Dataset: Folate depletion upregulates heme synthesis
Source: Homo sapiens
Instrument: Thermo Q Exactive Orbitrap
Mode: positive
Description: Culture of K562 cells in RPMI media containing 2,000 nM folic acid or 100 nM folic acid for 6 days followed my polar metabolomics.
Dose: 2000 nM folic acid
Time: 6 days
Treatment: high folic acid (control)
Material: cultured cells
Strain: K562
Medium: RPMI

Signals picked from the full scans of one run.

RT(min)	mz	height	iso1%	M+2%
7.04	136.061	6.8e5	-	-
7.04	214.071	5.9e5	-	-
7.04	175.072	5.7e5	-	-
7.04	134.061	5.2e5	-	-
7.04	217.119	5.0e5	-	-
7.04	315.130	3.3e5	-	-
7.04	118.090	1.8e5	-	-
7.04	283.091	1.6e5	-	-
7.04	133.058	1.6e5	-	-
7.04	240.034	1.4e5	-	-
7.04	224.056	1.3e5	-	-
7.04	256.082	1.2e5	-	-
7.08	217.082	1.3e6	9	-
7.08	187.072	5.2e5	-	-
7.08	192.087	4.2e5	-	-
7.08	218.066	3.5e5	-	-
7.08	158.045	3.3e5	-	-
7.08	152.057	2.7e5	-	-
7.08	100.039	2.3e5	-	-
7.08	234.097	2.0e5	-	-
7.08	172.116	1.5e5	-	-
7.08	373.086	1.5e5	-	-
7.08	124.040	1.4e5	-	-
7.08	144.066	1.3e5	-	-
7.08	437.104	1.1e5	-	-
7.08	152.082	1.1e5	-	-
7.08	123.041	1.1e5	-	-
7.12	200.056	1.1e6	-	-
7.12	215.067	4.7e5	-	-
7.12	170.093	4.4e5	-	-
7.12	168.029	3.0e5	-	-
7.12	172.133	2.8e5	-	-
7.12	284.099	2.5e5	-	-
7.12	161.056	2.2e5	-	-
7.12	142.098	1.8e5	-	-
7.12	404.119	1.7e5	-	-
7.12	200.165	1.6e5	-	-
7.12	187.043	1.3e5	-	-
7.12	163.133	1.3e5	-	-
7.12	263.124	1.1e5	-	-
